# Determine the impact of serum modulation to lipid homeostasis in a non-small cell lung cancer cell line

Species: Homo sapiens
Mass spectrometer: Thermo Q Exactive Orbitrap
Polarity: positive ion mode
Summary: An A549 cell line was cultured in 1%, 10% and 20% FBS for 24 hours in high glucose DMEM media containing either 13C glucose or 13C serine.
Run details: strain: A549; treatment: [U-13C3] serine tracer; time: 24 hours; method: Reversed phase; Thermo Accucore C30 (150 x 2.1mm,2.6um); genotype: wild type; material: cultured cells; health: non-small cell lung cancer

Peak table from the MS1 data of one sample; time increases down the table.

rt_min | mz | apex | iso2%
19.38 | 1094.869 | 1.5e5 | -
19.38 | 1173.391 | 1.2e5 | -
19.39 | 631.565 | 3.0e5 | -
19.39 | 1027.717 | 1.3e5 | -
19.40 | 556.441 | 1.8e5 | -
19.40 | 588.316 | 1.2e5 | -
19.40 | 908.235 | 1.1e5 | -
19.40 | 332.119 | 1.1e5 | -
19.41 | 834.653 | 5.4e5 | -
19.41 | 804.588 | 5.3e5 | -
19.41 | 712.587 | 3.3e5 | -
19.41 | 691.526 | 1.7e5 | -
19.41 | 878.662 | 1.2e5 | -
19.42 | 686.570 | 7.1e5 | -
19.42 | 684.577 | 2.0e5 | -
19.42 | 269.069 | 1.2e5 | -
19.42 | 756.553 | 1.2e5 | -
19.42 | 538.538 | 9.7e4 | -
19.42 | 250.038 | 9.2e4 | -
19.43 | 790.532 | 5.9e5 | -
19.43 | 784.528 | 2.4e5 | 63
19.43 | 817.211 | 1.3e5 | -
19.44 | 730.574 | 1.9e5 | -
19.44 | 816.688 | 1.2e5 | -
19.44 | 924.269 | 1.2e5 | -
19.44 | 557.408 | 1.1e5 | -
19.44 | 984.668 | 1.1e5 | -
19.44 | 906.671 | 9.6e4 | -
19.45 | 822.600 | 7.3e5 | 56
19.45 | 713.590 | 1.6e5 | -
19.45 | 795.572 | 1.5e5 | -
19.45 | 577.126 | 1.3e5 | -
19.45 | 883.250 | 1.0e5 | -
19.45 | 601.522 | 9.6e4 | -
19.46 | 893.776 | 1.6e5 | -
19.46 | 815.213 | 1.3e5 | -
19.46 | 808.665 | 1.3e5 | -
19.46 | 1164.285 | 1.2e5 | -
19.46 | 860.270 | 1.2e5 | -
19.46 | 415.036 | 1.1e5 | -
19.46 | 419.316 | 1.0e5 | -
19.46 | 861.616 | 1.0e5 | -
19.46 | 268.978 | 9.5e4 | -
19.47 | 776.557 | 4.8e5 | -
19.47 | 792.537 | 2.8e5 | -
19.47 | 825.610 | 1.8e5 | -
19.47 | 630.332 | 1.6e5 | -
19.47 | 425.311 | 9.5e4 | -
19.47 | 268.263 | 9.1e4 | -
19.48 | 798.539 | 1.1e5 | -
19.48 | 391.284 | 1.0e5 | -
19.49 | 1188.372 | 1.9e5 | -
19.49 | 808.619 | 1.4e5 | -
19.49 | 843.656 | 1.2e5 | -
19.49 | 848.614 | 1.1e5 | -
19.49 | 369.428 | 9.7e4 | -
19.50 | 977.315 | 4.6e5 | -
19.50 | 960.288 | 2.0e5 | -
19.50 | 738.540 | 1.6e5 | -
19.50 | 694.328 | 1.2e5 | -
19.50 | 403.232 | 1.1e5 | -
19.50 | 290.160 | 9.8e4 | -
19.50 | 1100.275 | 9.3e4 | -
19.51 | 641.512 | 1.5e5 | -
19.51 | 700.573 | 1.4e5 | -
19.51 | 322.186 | 9.3e4 | -
19.52 | 842.654 | 5.3e5 | -
19.52 | 319.284 | 1.0e5 | -
19.53 | 572.524 | 2.6e5 | -
19.53 | 983.276 | 1.1e5 | -
19.53 | 849.656 | 1.0e5 | -
19.54 | 807.635 | 3.6e5 | -
19.54 | 738.735 | 1.3e5 | -
19.54 | 537.489 | 1.2e5 | -
19.55 | 598.541 | 5.6e5 | -
19.55 | 837.683 | 2.8e5 | 66
19.55 | 1207.312 | 2.0e5 | -
19.55 | 563.504 | 1.2e5 | -
19.55 | 577.480 | 1.2e5 | -
19.55 | 818.567 | 1.2e5 | -
19.55 | 1281.839 | 9.4e4 | -
19.56 | 645.274 | 9.1e4 | -
19.57 | 1204.311 | 1.9e5 | -
19.57 | 316.289 | 8.1e5 | -
19.57 | 624.501 | 5.5e5 | -
19.57 | 631.603 | 3.4e5 | -
19.57 | 624.556 | 3.0e5 | -
19.57 | 602.566 | 3.0e5 | -
19.57 | 1194.064 | 1.5e5 | -
19.57 | 607.521 | 1.4e5 | -
19.58 | 629.512 | 1.2e5 | -
19.58 | 537.395 | 1.2e5 | -
19.60 | 772.275 | 4.5e5 | 56
19.60 | 250.038 | 1.1e5 | -
19.60 | 300.061 | 9.4e4 | -
19.61 | 714.588 | 2.3e5 | -
19.61 | 719.544 | 1.4e5 | -
19.61 | 833.701 | 1.3e5 | -
19.61 | 908.649 | 1.2e5 | -
19.61 | 809.648 | 1.1e5 | -
19.61 | 552.572 | 9.4e4 | -
19.63 | 892.243 | 1.5e5 | 66
19.63 | 685.436 | 1.3e5 | -
19.65 | 588.317 | 9.6e4 | -
19.65 | 709.515 | 9.3e4 | -
19.66 | 802.573 | 3.2e5 | -
19.66 | 505.423 | 1.3e5 | -
19.66 | 767.939 | 1.2e5 | -
19.67 | 888.646 | 1.2e5 | -
19.67 | 500.468 | 1.1e5 | -
19.67 | 483.441 | 1.0e5 | -
19.67 | 394.197 | 9.5e4 | -
19.68 | 761.654 | 5.6e5 | 38
19.68 | 776.558 | 2.6e5 | -
19.68 | 798.539 | 1.1e5 | -
19.68 | 282.279 | 1.0e5 | -
19.69 | 587.549 | 5.9e5 | -
19.69 | 610.626 | 2.6e5 | -
19.69 | 310.311 | 1.3e5 | -
19.69 | 734.738 | 1.1e5 | -
19.69 | 810.637 | 1.1e5 | -
19.70 | 829.681 | 8.2e5 | 50
19.70 | 662.573 | 4.6e5 | -
19.70 | 667.528 | 2.4e5 | -
19.70 | 666.688 | 9.8e4 | -
19.71 | 688.588 | 2.5e5 | -
19.71 | 1265.845 | 1.1e5 | 65
19.72 | 1144.347 | 9.5e4 | -
19.73 | 821.651 | 3.4e5 | -
19.73 | 832.693 | 1.5e5 | -
19.73 | 693.543 | 1.2e5 | -
19.74 | 686.572 | 1.3e5 | -
19.74 | 804.591 | 1.2e5 | -
19.75 | 549.536 | 4.0e5 | -
19.75 | 846.637 | 3.6e5 | 19
19.75 | 623.501 | 2.2e5 | -
19.76 | 618.546 | 3.2e5 | -
19.76 | 361.274 | 2.4e5 | -
19.76 | 649.517 | 1.1e5 | -
19.77 | 694.708 | 2.5e5 | -
19.77 | 596.329 | 1.0e5 | -
19.78 | 552.516 | 1.5e5 | -
19.79 | 798.602 | 6.9e5 | -
19.79 | 644.562 | 2.0e5 | -
19.79 | 783.610 | 1.6e5 | -
19.79 | 369.352 | 1.1e5 | -
19.79 | 850.631 | 9.9e4 | -
19.80 | 506.530 | 6.0e5 | -
19.80 | 480.514 | 5.1e5 | -
19.80 | 778.572 | 9.7e4 | -
19.81 | 756.591 | 5.1e5 | -
19.81 | 708.512 | 1.5e5 | -
19.81 | 359.028 | 9.9e4 | -
19.81 | 271.115 | 9.7e4 | -
19.81 | 393.298 | 9.5e4 | -
19.82 | 1263.391 | 1.8e5 | 89
19.82 | 726.542 | 1.8e5 | -
19.82 | 550.539 | 1.5e5 | -
19.82 | 1262.390 | 1.3e5 | -
19.82 | 493.460 | 1.2e5 | -
19.82 | 329.157 | 1.1e5 | -
19.82 | 922.770 | 1.1e5 | -
19.82 | 958.270 | 9.4e4 | -
19.84 | 825.684 | 3.1e5 | -
19.84 | 589.555 | 2.9e5 | -
19.84 | 808.666 | 1.2e5 | -
19.84 | 535.502 | 1.1e5 | -
19.84 | 935.292 | 9.9e4 | -
19.84 | 577.567 | 9.9e4 | -
19.84 | 934.291 | 9.7e4 | -
19.85 | 826.678 | 5.8e5 | 60
19.85 | 664.697 | 4.0e5 | -
19.85 | 806.606 | 2.7e5 | -
19.85 | 830.655 | 1.6e5 | -
19.85 | 647.670 | 1.5e5 | -
19.85 | 775.632 | 1.3e5 | -
19.86 | 774.539 | 4.1e5 | -
19.87 | 742.620 | 2.0e5 | -
19.88 | 1278.333 | 1.4e5 | -
19.88 | 590.559 | 1.0e5 | -
19.89 | 676.533 | 5.3e5 | -
19.89 | 1279.333 | 1.9e5 | 70
19.89 | 475.462 | 1.4e5 | -
19.89 | 659.553 | 1.1e5 | -
19.89 | 357.067 | 9.7e4 | -
19.90 | 620.566 | 4.7e5 | -
19.90 | 368.321 | 4.0e5 | -
19.90 | 332.321 | 3.9e5 | -
19.90 | 654.597 | 3.1e5 | -
19.90 | 1255.081 | 1.7e5 | -
19.91 | 683.635 | 2.9e5 | -
19.91 | 1229.064 | 1.4e5 | -
19.91 | 541.291 | 9.1e4 | -
19.92 | 802.574 | 2.0e5 | -
19.92 | 1160.002 | 1.6e5 | -
19.92 | 569.513 | 1.1e5 | -
19.92 | 1181.061 | 9.9e4 | -
19.93 | 633.486 | 7.3e5 | -
19.93 | 603.535 | 6.1e5 | -
19.93 | 640.589 | 4.0e5 | -
